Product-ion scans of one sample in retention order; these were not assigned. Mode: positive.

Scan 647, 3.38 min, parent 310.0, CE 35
175.0|0.02; 177.1|0.05; 180.0|0.02;
202.0|0.09; 204.1|0.18; 208.3|0.05;
209.1|0.05; 211.2|0.03; 240.0|0.03;
244.1|0.30; 245.2|0.05; 246.1|0.54;
247.2|0.08; 267.9|0.48; 282.0|1.00

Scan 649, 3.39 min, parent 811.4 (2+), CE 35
308.2|0.03; 439.2|0.02; 666.1|0.15;
666.9|0.05; 680.1|0.59; 680.9|0.13;
722.6|0.13; 723.4|0.05; 727.6|0.04;
728.3|0.03; 736.4|0.37; 737.0|1.00;
737.9|0.03; 787.8|0.07; 788.5|0.18;
793.2|0.09; 794.0|0.07; 801.7|0.03;
994.4|0.05; 995.5|0.03; 1065.5|0.06;
1066.5|0.07; 1164.6|0.17; 1165.6|0.15;
1166.6|0.03; 1221.5|0.06; 1222.5|0.07;
1223.6|0.02

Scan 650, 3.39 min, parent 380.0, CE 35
311.9|1.00

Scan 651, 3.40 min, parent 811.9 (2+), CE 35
308.2|0.03; 666.2|0.12; 667.0|0.15;
680.3|0.46; 681.0|0.48; 723.1|0.23;
724.0|0.07; 728.6|0.09; 736.8|0.62;
737.5|1.00; 738.3|0.03; 789.0|0.32;
794.1|0.15; 795.1|0.04; 802.4|0.03;
803.0|0.03; 995.4|0.04; 996.4|0.04;
1065.4|0.04; 1066.5|0.07; 1067.5|0.07;
1164.5|0.08; 1165.5|0.13; 1166.5|0.20;
1167.6|0.05; 1222.7|0.05; 1223.6|0.09;
1224.6|0.04

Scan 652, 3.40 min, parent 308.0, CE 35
175.1|0.10; 180.1|0.05; 202.1|0.29;
208.0|0.07; 209.1|0.09; 216.1|0.02;
223.0|0.02; 238.1|0.03; 244.1|0.93;
245.2|0.13; 266.0|0.46; 280.1|1.00

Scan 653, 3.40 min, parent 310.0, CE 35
175.1|0.03; 177.2|0.06; 180.1|0.02;
202.1|0.08; 204.0|0.18; 208.1|0.05;
209.2|0.06; 210.1|0.03; 211.2|0.02;
225.0|0.03; 240.0|0.03; 244.0|0.30;
245.3|0.10; 246.0|0.56; 247.1|0.08;
267.9|0.50; 282.0|1.00

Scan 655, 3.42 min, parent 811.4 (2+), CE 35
308.2|0.03; 666.1|0.17; 666.9|0.03;
671.4|0.03; 680.2|0.44; 681.0|0.13;
714.0|0.02; 722.8|0.12; 723.6|0.02;
728.1|0.06; 736.8|1.00; 737.5|0.28;
780.5|0.02; 788.5|0.16; 789.3|0.03;
793.6|0.08; 794.3|0.04; 994.4|0.02;
995.3|0.03; 1065.6|0.04; 1066.5|0.06;
1067.5|0.02; 1164.5|0.11; 1165.5|0.20;
1166.5|0.07; 1221.6|0.02; 1222.6|0.06;
1223.6|0.03

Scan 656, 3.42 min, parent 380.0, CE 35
311.9|1.00

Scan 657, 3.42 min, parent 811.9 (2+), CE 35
666.2|0.08; 667.0|0.12; 671.9|0.04;
680.2|0.29; 680.9|0.53; 682.1|0.02;
722.5|0.03; 723.3|0.15; 724.0|0.04;
728.6|0.06; 736.8|0.45; 737.5|1.00;
788.9|0.27; 794.2|0.10; 795.1|0.03;
994.5|0.02; 995.5|0.03; 996.6|0.02;
1066.5|0.02; 1067.5|0.06; 1068.6|0.02;
1164.6|0.04; 1165.5|0.12; 1166.6|0.19;
1167.6|0.03; 1222.6|0.04; 1223.6|0.07;
1224.7|0.02

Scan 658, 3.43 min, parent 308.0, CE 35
175.1|0.09; 180.2|0.04; 202.1|0.27;
208.2|0.10; 209.2|0.08; 216.1|0.02;
223.1|0.02; 238.0|0.02; 244.1|0.86;
245.1|0.12; 265.9|0.56; 280.0|1.00

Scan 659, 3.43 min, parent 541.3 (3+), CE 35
456.2|0.02; 491.3|0.13; 497.7|0.04;
509.7|0.08; 525.7|0.04; 582.8|0.02;
626.2|0.03; 679.8|0.04; 736.5|1.00

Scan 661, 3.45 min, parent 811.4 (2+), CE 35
308.2|0.04; 421.2|0.03; 456.2|0.03;
666.1|0.21; 666.9|0.03; 680.1|0.76;
680.9|0.15; 722.7|0.24; 723.4|0.03;
727.6|0.08; 728.4|0.04; 736.3|0.75;
737.0|1.00; 787.8|0.13; 788.6|0.22;
793.2|0.12; 794.1|0.06; 801.8|0.07;
994.5|0.06; 995.5|0.03; 1065.4|0.11;
1066.4|0.08; 1164.5|0.25; 1165.5|0.19;
1166.6|0.05; 1221.6|0.09; 1222.6|0.10;
1223.6|0.03

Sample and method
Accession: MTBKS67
